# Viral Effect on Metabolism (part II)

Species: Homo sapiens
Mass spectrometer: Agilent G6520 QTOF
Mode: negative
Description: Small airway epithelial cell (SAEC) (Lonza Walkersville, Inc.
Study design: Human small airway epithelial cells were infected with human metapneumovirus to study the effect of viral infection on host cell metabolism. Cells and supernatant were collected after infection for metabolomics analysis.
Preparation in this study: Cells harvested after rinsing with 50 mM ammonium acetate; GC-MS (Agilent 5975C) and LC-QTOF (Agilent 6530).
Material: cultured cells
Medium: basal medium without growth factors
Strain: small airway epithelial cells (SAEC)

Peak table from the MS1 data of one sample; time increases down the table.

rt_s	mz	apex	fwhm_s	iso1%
932	194.984	9.6e2	14	-
932	417.269	9.4e2	28	-
932	134.970	8.3e2	5	-
932	217.101	7.6e2	32	-
933	463.292	1.5e3	30	-
933	592.329	9.8e2	58	-
934	173.080	1.4e3	20	-
934	271.084	1.0e3	9	-
935	365.237	1.3e3	15	-
935	431.274	8.7e2	17	-
935	565.328	8.5e2	11	-
936	572.079	1.3e3	11	-
936	255.027	7.9e2	15	-
937	73.030	1.5e3	10	-
937	436.281	7.8e2	64	-
938	147.030	1.1e3	12	-
939	138.998	1.3e3	8	-
940	230.988	1.1e3	19	-
940	144.992	8.7e2	13	-
941	418.253	1.0e3	35	-
941	241.214	8.2e2	7	-
942	129.092	8.0e2	70	-
942	490.305	7.7e2	40	-
943	477.330	9.7e2	33	-
943	275.105	9.3e2	21	-
943	192.068	8.1e2	17	-
944	409.281	1.1e3	9	-
944	445.293	9.2e2	7	-
945	696.138	1.7e3	10	-
945	585.073	9.6e2	11	-
945	220.888	8.3e2	9	-
946	175.163	1.1e3	62	-
946	460.310	1.0e3	19	-
946	195.035	8.0e2	10	-
947	712.138	1.2e3	10	32
947	156.948	1.1e3	46	-
948	143.108	1.4e3	9	-
948	391.251	1.4e3	36	-
948	385.094	1.0e3	21	-
948	310.899	8.9e2	15	-
949	678.095	9.7e2	12	46
949	234.925	8.7e2	11	-
950	198.957	1.3e3	11	-
950	487.277	1.0e3	22	-
950	339.034	8.8e2	9	-
950	499.279	7.7e2	9	-
952	365.239	1.2e3	8	-
952	280.986	9.5e2	21	-
952	306.999	8.7e2	11	-
953	365.232	1.4e3	11	-
953	255.089	9.2e2	9	-
954	193.983	1.2e3	14	-
954	531.091	1.2e3	9	-
954	271.026	9.6e2	8	-
954	696.109	8.2e2	9	-
955	525.072	1.2e3	10	-
955	343.020	1.0e3	9	-
955	210.921	7.8e2	5	-
956	267.044	9.9e2	9	-
956	172.003	9.6e2	8	-
956	565.321	8.7e2	64	-
957	387.003	1.4e3	12	-
957	208.934	1.2e3	16	-
957	782.130	1.1e3	12	-
957	286.912	1.1e3	14	-
957	78.960	8.4e2	15	-
957	378.969	8.1e2	7	-
958	318.261	1.3e3	90	-
958	384.988	1.2e3	7	-
958	417.267	8.3e2	8	-
959	160.962	8.7e2	13	-
960	287.954	1.1e3	10	-
960	347.210	9.4e2	12	-
960	232.176	9.0e2	12	-
960	366.929	7.9e2	10	-
960	289.948	7.7e2	6	-
961	255.034	1.3e3	6	-
961	330.987	9.3e2	27	-
963	241.217	1.6e3	56	-
963	1041.040	1.6e3	8	-
963	1034.993	1.6e3	7	-
963	270.939	1.3e3	12	-
963	281.247	1.3e3	59	-
963	957.969	1.2e3	4	-
963	956.972	9.1e2	11	-
963	940.003	9.1e2	8	-
963	210.973	8.6e2	19	-
963	311.167	8.3e2	27	-
964	463.296	1.5e3	13	-
964	119.136	9.3e2	121	-
965	423.274	1.2e3	17	-
966	227.201	1.6e3	318	-
966	130.991	9.5e2	9	-
966	233.922	7.8e2	9	-
966	275.103	7.7e2	5	-
967	418.255	8.5e2	22	-
967	477.325	8.2e2	29	-
967	202.054	7.8e2	25	-
968	431.278	1.1e3	22	-
968	489.291	1.1e3	8	-
968	255.032	8.3e2	11	-
968	313.056	8.3e2	12	-
968	389.269	8.2e2	54	-
969	487.284	1.0e3	25	-
969	188.938	7.8e2	50	-
971	263.035	1.1e3	26	-
971	271.083	9.7e2	22	-
972	489.284	1.3e3	9	-
972	275.106	8.9e2	15	-
973	463.291	1.5e3	9	-
973	194.939	1.5e3	28	-
973	365.230	1.4e3	18	-
973	156.952	9.8e2	9	-
973	445.291	7.9e2	11	-
973	417.273	7.8e2	23	-
974	419.268	8.4e2	24	-
974	280.984	7.5e2	7	-
975	199.172	8.6e2	16	-
977	621.357	7.8e2	41	-
978	706.995	1.0e3	60	-
978	210.916	9.3e2	23	-
979	168.026	8.1e2	18	-
979	347.054	7.9e2	9	-
980	423.279	1.2e3	15	-
980	205.054	8.5e2	8	-
981	226.994	1.3e3	15	-
981	77.120	1.2e3	17	-
981	242.966	1.2e3	16	-
981	278.153	7.9e2	25	-
982	122.133	1.3e3	18	-
982	132.996	9.0e2	10	-
984	406.248	8.9e2	53	-
985	625.398	1.0e3	152	-
985	415.276	7.6e2	11	-
986	538.330	7.8e2	17	-
988	156.949	9.8e2	10	-
988	477.332	9.5e2	10	-
988	132.999	9.0e2	10	-
988	180.996	8.1e2	14	-
989	463.290	1.5e3	11	-
989	419.270	1.1e3	17	-
989	271.083	8.3e2	8	-
989	565.320	7.7e2	20	-
991	257.925	1.1e3	18	-
991	460.309	9.6e2	36	-
992	235.180	1.0e3	89	-
992	431.277	9.5e2	30	-
992	445.293	8.7e2	15	-
992	176.927	8.5e2	11	-
994	365.234	1.3e3	7	-
994	241.217	1.1e3	53	-
994	490.311	9.4e2	13	-
994	477.324	9.4e2	16	-
994	116.999	9.3e2	81	-
994	487.279	8.1e2	9	-
995	336.897	1.1e3	22	-
996	450.313	1.6e3	50	-
996	583.347	1.3e3	40	-
998	463.294	1.7e3	37	-
998	132.996	1.3e3	29	-
999	304.170	9.7e2	44	-
1000	445.287	1.1e3	18	-
1001	583.337	1.3e3	9	-
1001	347.212	1.2e3	132	-
1001	280.981	8.3e2	24	-
1003	263.038	8.0e2	13	-
1003	538.324	7.8e2	11	-
1005	276.222	1.3e3	25	-
1005	297.202	9.5e2	27	-
1005	474.283	8.5e2	7	-
1006	285.046	1.5e3	32	-
1006	487.286	9.0e2	25	-
1007	364.238	1.5e3	39	-
1007	391.250	1.3e3	25	-
1008	176.930	7.9e2	18	-
1010	448.271	1.3e3	107	-
1010	137.024	1.1e3	21	-
1010	112.986	7.9e2	14	-
1011	565.320	9.1e2	13	-
1011	337.231	7.8e2	23	-
1011	281.246	7.5e2	19	-
1012	430.249	7.7e2	76	-
1012	462.280	7.7e2	8	-
1015	419.274	9.2e2	19	-
1015	275.104	8.8e2	13	-
1016	329.030	9.4e2	30	-
1017	318.262	1.3e3	60	-
1017	417.271	9.9e2	109	-
1018	208.937	7.8e2	6	-
1019	202.055	9.2e2	29	-
1019	605.996	8.5e2	37	-
1021	432.270	1.1e3	8	-
1021	192.069	1.0e3	63	-
1021	490.311	1.0e3	19	-
1022	490.303	1.0e3	26	-
1022	460.309	9.9e2	20	-
1023	210.916	1.2e3	41	-
1023	199.170	1.2e3	23	-
1023	621.352	8.3e2	21	-
1023	310.899	7.8e2	19	-
